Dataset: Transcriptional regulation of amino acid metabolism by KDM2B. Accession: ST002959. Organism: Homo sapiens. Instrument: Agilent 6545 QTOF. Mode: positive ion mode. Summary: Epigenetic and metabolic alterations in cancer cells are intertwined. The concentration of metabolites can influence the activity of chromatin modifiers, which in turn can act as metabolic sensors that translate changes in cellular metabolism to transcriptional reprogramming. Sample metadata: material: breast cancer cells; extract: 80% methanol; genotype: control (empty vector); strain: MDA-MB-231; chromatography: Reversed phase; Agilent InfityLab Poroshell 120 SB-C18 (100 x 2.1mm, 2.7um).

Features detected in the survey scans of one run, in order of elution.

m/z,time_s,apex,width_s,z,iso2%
316.891,89,1.7e5,4,-,-
229.025,89,1.3e6,4,-,-
207.043,89,1.3e6,4,-,-
193.118,89,5.2e5,4,-,-
186.016,89,4.4e5,4,-,-
252.101,89,3.7e5,4,-,-
290.000,89,1.9e5,4,-,-
237.053,89,1.7e5,4,-,-
311.982,89,1.6e5,4,-,-
214.014,90,6.7e5,6,-,-
104.107,90,6.0e5,8,-,-
310.052,90,3.6e5,4,-,-
216.922,90,3.3e5,5,-,-
138.906,90,3.2e5,5,-,-
208.027,90,1.9e5,7,-,-
249.982,90,1.9e5,4,-,-
166.086,90,1.6e5,21,-,-
332.034,90,1.6e5,4,-,-
235.996,90,1.6e5,4,-,-
217.068,91,7.9e5,4,-,-
227.063,91,5.0e5,4,-,-
212.113,91,4.7e5,4,-,-
226.951,91,2.7e5,5,-,-
288.195,91,2.6e5,21,1,-
304.161,91,2.1e5,4,-,-
259.089,91,2.0e5,3,-,-
508.171,91,1.3e6,5,1,-
237.991,91,5.7e5,4,-,-
197.053,91,3.1e5,4,-,-
225.036,91,2.0e5,3,-,-
196.073,92,9.9e5,3,-,-
216.009,92,9.8e5,3,-,-
330.130,92,6.4e5,4,-,-
490.012,92,5.3e5,4,-,-
530.152,92,3.8e5,5,-,-
218.006,92,3.3e5,6,-,-
235.634,92,3.3e5,4,-,-
110.060,92,2.9e5,45,-,-
855.066,92,2.7e5,4,-,-
391.193,92,2.7e5,3,-,-
261.066,92,2.7e5,3,-,-
511.993,92,2.7e5,3,-,-
239.987,92,2.5e5,4,-,-
460.020,92,2.3e5,3,-,-
408.007,92,2.3e5,3,-,-
377.202,92,2.2e5,3,-,-
275.073,92,2.2e5,5,-,-
129.054,92,1.9e5,9,-,-
270.117,92,1.8e5,5,-,-
130.602,92,1.7e5,3,-,-
695.132,93,1.5e6,3,1,-
717.116,93,8.5e5,3,1,-
468.029,93,7.4e5,4,-,-
132.958,93,5.8e5,15,-,-
386.025,93,5.2e5,3,-,-
179.063,93,4.7e5,5,-,-
226.104,93,3.9e5,4,-,-
173.092,93,3.6e5,5,-,-
260.196,93,3.3e5,5,-,-
246.144,93,3.2e5,4,-,-
149.961,93,3.1e5,7,-,-
739.096,93,2.9e5,4,-,-
322.106,93,2.8e5,5,-,-
877.048,93,2.5e5,4,-,-
433.330,93,2.0e5,18,-,-
95.016,93,1.8e5,3,-,-
233.113,94,1.3e6,5,-,-
190.992,94,1.2e6,5,-,-
590.089,94,6.1e5,5,1,-
230.113,94,3.9e5,5,1,-
612.070,94,3.9e5,5,-,-
169.010,94,3.7e5,4,-,-
220.008,94,3.3e5,4,-,-
499.115,94,2.9e5,6,-,-
87.081,94,2.8e5,14,-,-
267.058,94,2.4e5,3,-,-
245.076,94,2.2e5,4,-,-
505.973,94,2.0e5,15,-,-
434.022,94,1.9e5,4,-,-
538.054,94,1.7e5,3,-,-
298.024,94,1.6e5,5,-,-
203.138,94,1.1e6,4,-,-
158.964,94,4.9e5,9,-,-
126.055,94,4.8e5,7,-,-
200.032,94,3.5e5,4,-,-
412.041,94,3.0e5,5,-,-
282.008,94,1.8e5,4,-,-
261.144,94,1.7e5,3,-,-
360.083,95,1.3e6,3,-,-
150.968,95,6.7e5,15,-,-
279.154,95,5.8e5,4,-,-
625.082,95,3.5e5,4,1,-
257.147,95,3.4e5,3,-,-
83.050,95,2.9e5,5,-,-
301.110,95,2.6e5,3,-,-
483.991,95,2.4e5,15,-,-
134.081,95,2.3e5,3,-,-
592.941,95,2.1e5,15,-,-
212.974,95,1.6e5,5,-,-
405.198,95,1.6e5,3,-,-
144.065,96,1.1e6,5,-,-
374.042,96,6.2e5,9,-,-
376.038,96,2.9e5,5,-,-
241.115,96,2.3e5,3,-,-
382.064,96,1.9e5,3,-,-
386.047,96,1.1e6,3,-,-
306.165,96,8.3e5,3,1,-
227.042,96,5.1e5,3,-,-
181.987,96,3.6e5,11,-,-
177.956,96,2.2e5,11,-,-
175.985,96,1.9e5,7,-,-
414.420,97,6.9e5,112,-,-
228.097,97,6.9e5,3,-,-
178.086,97,6.0e5,7,-,-
762.092,97,3.6e5,3,-,-
134.996,97,2.9e5,12,-,-
234.144,97,2.2e5,3,-,-
141.958,97,2.0e5,8,-,-
139.050,98,1.5e6,3,-,-
112.051,98,1.4e6,4,-,-
134.117,98,1.4e6,3,-,-
352.054,98,1.1e6,3,-,-
993.180,98,9.2e5,3,-,-
150.055,98,6.5e5,3,-,-
158.117,98,4.5e5,3,-,-
359.520,98,3.8e5,3,-,-
104.071,98,3.7e5,5,-,-
137.071,98,3.7e5,15,-,-
542.068,98,2.4e5,3,-,-
244.128,98,1.7e5,12,-,-
346.045,98,1.5e6,9,-,-
671.148,98,8.1e5,3,-,-
429.154,98,4.0e5,3,-,-
867.998,98,3.4e5,7,-,-
946.725,99,7.9e5,3,1,-
1100.268,99,4.8e5,4,2,-
793.188,99,3.6e5,3,-,-
816.088,99,1.5e5,8,-,-
638.160,100,1.5e6,7,-,-
245.059,100,7.6e5,5,-,-
142.032,100,5.5e5,5,-,-
639.152,100,5.3e5,7,1,-
354.095,100,4.9e5,5,-,-
645.148,100,4.8e5,5,-,-
274.104,100,4.6e5,5,-,-
397.164,100,4.5e5,5,-,-
631.170,100,4.4e5,4,-,-
1086.791,100,3.5e5,4,-,-
933.249,100,2.9e5,4,2,-
613.213,100,2.8e5,4,-,-
540.161,100,2.5e5,5,-,-
735.119,100,2.4e5,6,-,-
751.115,100,2.3e5,8,-,-
105.648,100,2.1e5,4,-,-
129.066,100,1.7e5,7,-,-
162.022,100,1.2e6,5,-,-
647.165,100,1.0e6,4,1,-
322.070,100,4.2e5,4,-,-
583.202,100,2.8e5,5,-,-
181.044,100,2.7e5,5,-,-
269.283,100,2.1e5,139,-,-
203.222,100,1.7e5,9,-,-
157.122,100,1.5e5,16,-,-
1075.800,101,1.1e6,4,1,29
1076.297,101,6.7e5,4,2,-
247.140,101,5.1e5,5,-,-
526.180,101,3.7e5,7,-,-
173.091,101,3.2e5,5,-,-
356.075,101,2.3e5,7,-,-
254.589,102,1.5e6,5,2,-
508.171,102,9.4e5,5,1,-
158.044,102,9.2e5,5,-,-
205.064,102,7.6e5,3,-,-
113.021,102,6.0e5,6,-,-
91.039,102,4.4e5,13,-,-
321.086,102,4.3e5,5,-,-
815.084,102,4.3e5,9,-,-
944.237,102,3.6e5,6,1,-
669.092,102,3.5e5,7,-,-
653.126,102,3.2e5,7,-,-
111.044,102,2.7e5,16,-,-
668.085,102,2.5e5,5,-,-
191.146,102,2.4e5,30,-,-
190.107,102,4.5e5,8,-,-
379.127,102,4.0e5,6,-,-
292.076,102,3.4e5,8,-,-
362.010,102,3.2e5,8,-,-
233.981,102,3.0e5,5,-,-
597.164,102,1.8e5,4,-,-
190.963,103,6.7e5,7,-,-
80.025,103,5.4e5,6,-,-
250.047,103,4.1e5,3,-,-
207.966,103,3.2e5,7,-,-
194.117,103,1.9e5,10,-,-
101.003,104,1.1e6,5,-,-
198.037,104,1.1e6,6,-,-
221.982,104,9.5e5,8,-,-
412.138,104,8.5e5,5,1,-
659.137,104,4.1e5,5,1,-
473.136,104,3.7e5,3,-,-
